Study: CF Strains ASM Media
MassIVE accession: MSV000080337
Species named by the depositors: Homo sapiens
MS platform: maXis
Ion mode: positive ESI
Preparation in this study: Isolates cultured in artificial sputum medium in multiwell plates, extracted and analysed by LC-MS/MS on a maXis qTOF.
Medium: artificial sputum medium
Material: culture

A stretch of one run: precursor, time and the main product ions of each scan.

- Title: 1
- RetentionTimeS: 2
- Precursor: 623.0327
Ion m/z | norm. int.
540.008 | 100
623.036 | 89
393.973 | 27
475.997 | 27
477.989 | 26
415.978 | 26
558.016 | 26
455.984 | 18
331.958 | 15
413.978 | 12
125.994 | 11
352.946 | 11
292.921 | 11
457.990 | 10
353.954 | 10
333.952 | 10
478.989 | 9
329.961 | 9
336.954 | 9
541.011 | 8
290.931 | 8
289.945 | 8
275.928 | 7
456.055 | 7
563.651 | 7
483.397 | 7
329.894 | 7
349.965 | 7
373.989 | 6
395.973 | 6
91.872 | 6
144.999 | 6
230.996 | 6
288.994 | 6
268.925 | 6
322.940 | 6
//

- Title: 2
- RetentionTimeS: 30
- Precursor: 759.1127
Ion m/z | norm. int.
622.029 | 100
121.065 | 41
623.033 | 28
138.095 | 27
122.068 | 12
622.107 | 8
139.093 | 7
624.019 | 6
390.020 | 6
427.982 | 5
//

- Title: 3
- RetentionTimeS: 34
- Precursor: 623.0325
Ion m/z | norm. int.
540.008 | 100
623.032 | 64
477.996 | 47
455.985 | 30
558.019 | 28
475.998 | 20
393.966 | 17
541.008 | 11
415.974 | 11
371.964 | 10
413.974 | 10
287.947 | 9
394.983 | 9
331.951 | 9
396.953 | 8
457.987 | 8
290.931 | 8
65.013 | 8
351.960 | 8
333.956 | 8
395.975 | 7
125.989 | 7
414.974 | 7
251.971 | 7
270.984 | 7
294.978 | 7
290.354 | 7
470.857 | 7
147.958 | 7
618.854 | 7
129.104 | 6
373.965 | 6
476.996 | 6
314.954 | 6
478.988 | 6
499.076 | 6
//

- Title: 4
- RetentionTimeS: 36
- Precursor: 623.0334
Ion m/z | norm. int.
623.034 | 100
540.007 | 92
558.015 | 36
477.987 | 26
475.996 | 22
393.969 | 20
125.992 | 14
415.972 | 14
269.946 | 13
541.013 | 11
248.982 | 11
559.020 | 11
351.961 | 11
353.963 | 9
292.929 | 9
455.991 | 8
456.983 | 8
247.937 | 8
289.943 | 8
478.983 | 7
331.955 | 7
413.970 | 7
457.987 | 7
106.049 | 7
396.998 | 7
416.963 | 7
387.968 | 6
227.960 | 6
241.941 | 6
351.917 | 6
407.483 | 6
349.960 | 6
617.036 | 6
288.045 | 6
291.936 | 6
354.950 | 5
//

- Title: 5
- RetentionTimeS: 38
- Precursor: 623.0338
Ion m/z | norm. int.
623.033 | 100
540.008 | 87
477.994 | 54
558.018 | 54
393.972 | 30
475.999 | 30
329.965 | 16
395.962 | 16
541.008 | 16
269.939 | 14
248.920 | 13
413.979 | 13
497.004 | 13
455.984 | 13
425.978 | 12
416.965 | 12
388.266 | 11
479.009 | 11
292.929 | 11
417.808 | 10
457.988 | 10
391.091 | 10
540.615 | 10
206.976 | 9
382.922 | 9
443.107 | 9
394.970 | 9
559.018 | 9
353.958 | 9
411.976 | 9
351.970 | 9
558.109 | 9
414.975 | 9
496.024 | 8
391.985 | 8
291.943 | 7
//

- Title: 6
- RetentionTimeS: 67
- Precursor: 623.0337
Ion m/z | norm. int.
623.032 | 100
540.010 | 99
477.988 | 42
558.015 | 38
415.973 | 38
455.988 | 31
475.991 | 31
371.973 | 19
395.981 | 19
289.944 | 14
478.994 | 13
559.024 | 13
393.970 | 12
331.956 | 12
125.994 | 11
373.971 | 11
495.994 | 11
541.008 | 11
204.970 | 10
352.947 | 10
351.961 | 9
457.982 | 9
413.977 | 9
208.969 | 9
203.965 | 9
289.998 | 9
450.983 | 8
212.916 | 8
269.941 | 8
468.337 | 8
476.989 | 8
135.014 | 8
527.546 | 8
542.013 | 8
164.967 | 8
619.650 | 8
//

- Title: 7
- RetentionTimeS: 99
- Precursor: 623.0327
Ion m/z | norm. int.
540.008 | 100
623.032 | 88
477.991 | 57
558.018 | 55
393.972 | 33
455.987 | 28
413.978 | 22
351.962 | 18
475.996 | 16
331.960 | 15
541.010 | 14
457.987 | 14
349.965 | 13
333.951 | 12
248.984 | 12
415.978 | 11
226.986 | 11
395.967 | 11
329.950 | 11
559.024 | 11
289.947 | 10
125.993 | 9
561.068 | 9
287.949 | 9
185.951 | 9
247.992 | 8
249.991 | 8
353.926 | 8
496.012 | 8
204.970 | 8
353.956 | 8
212.945 | 8
196.030 | 8
227.993 | 8
269.938 | 8
184.969 | 8
//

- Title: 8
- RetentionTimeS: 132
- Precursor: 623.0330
Ion m/z | norm. int.
540.008 | 100
623.030 | 88
475.996 | 38
477.991 | 36
393.971 | 32
329.955 | 26
455.983 | 23
415.972 | 22
331.958 | 20
541.025 | 18
413.981 | 16
558.017 | 15
416.967 | 15
391.974 | 15
496.011 | 14
125.993 | 13
333.948 | 12
289.941 | 11
291.941 | 11
270.010 | 10
228.969 | 9
371.092 | 9
204.977 | 9
245.937 | 9
287.948 | 9
349.965 | 9
616.838 | 9
351.958 | 9
522.898 | 9
351.156 | 8
432.972 | 8
311.943 | 8
414.958 | 8
578.151 | 8
478.079 | 8
126.995 | 8
//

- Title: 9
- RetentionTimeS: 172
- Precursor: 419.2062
Ion m/z | norm. int.
110.075 | 100
175.123 | 76
329.201 | 68
353.218 | 67
275.133 | 61
203.100 | 60
226.118 | 60
228.197 | 56
187.110 | 52
189.114 | 52
202.087 | 52
129.018 | 51
240.086 | 51
265.152 | 50
206.129 | 50
130.050 | 47
143.124 | 47
129.109 | 47
183.078 | 47
208.146 | 47
215.024 | 47
290.128 | 47
302.133 | 47
381.231 | 47
115.083 | 46
158.060 | 46
313.171 | 46
354.217 | 46
120.077 | 45
227.231 | 45
255.150 | 45
333.137 | 45
382.214 | 45
171.075 | 44
296.164 | 44
318.165 | 44
//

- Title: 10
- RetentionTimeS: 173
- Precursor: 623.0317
Ion m/z | norm. int.
540.007 | 100
623.035 | 96
477.995 | 49
558.013 | 36
393.971 | 32
415.978 | 22
208.105 | 17
287.950 | 15
457.977 | 15
352.939 | 13
285.957 | 13
351.958 | 13
418.002 | 12
155.093 | 12
285.997 | 12
333.970 | 12
354.939 | 12
182.074 | 12
495.990 | 12
189.086 | 12
436.181 | 12
206.969 | 11
413.982 | 11
479.083 | 11
573.743 | 11
452.107 | 11
252.135 | 11
160.099 | 11
230.114 | 11
208.968 | 10
396.956 | 10
591.809 | 10
169.100 | 10
176.033 | 10
112.054 | 10
170.967 | 10
//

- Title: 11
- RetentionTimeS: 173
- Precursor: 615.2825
Ion m/z | norm. int.
247.113 | 100
341.181 | 36
189.086 | 35
369.162 | 34
376.158 | 32
240.137 | 27
388.688 | 26
358.164 | 24
195.116 | 24
245.099 | 23
152.060 | 22
200.061 | 21
367.114 | 21
262.794 | 21
313.146 | 21
212.084 | 20
266.121 | 20
117.904 | 20
188.116 | 20
112.048 | 20
339.172 | 20
170.085 | 20
343.215 | 20
438.204 | 20
185.098 | 19
538.265 | 19
313.181 | 19
415.819 | 19
236.227 | 18
129.101 | 18
350.668 | 17
130.111 | 17
136.066 | 17
171.076 | 17
219.021 | 17
140.072 | 17
//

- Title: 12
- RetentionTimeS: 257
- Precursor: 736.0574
Ion m/z | norm. int.
644.012 | 100
115.038 | 28
205.088 | 19
414.919 | 18
274.066 | 14
159.084 | 14
173.128 | 14
283.197 | 14
415.138 | 14
637.366 | 14
191.110 | 14
644.119 | 14
676.139 | 13
215.071 | 13
526.879 | 12
538.975 | 12
601.730 | 12
647.013 | 12
228.979 | 12
374.065 | 11
222.118 | 11
333.177 | 11
670.769 | 11
362.844 | 10
187.067 | 10
586.729 | 10
330.187 | 10
584.924 | 10
427.082 | 10
432.737 | 10
482.985 | 10
538.772 | 10
734.079 | 10
620.962 | 9
421.252 | 9
440.804 | 9
//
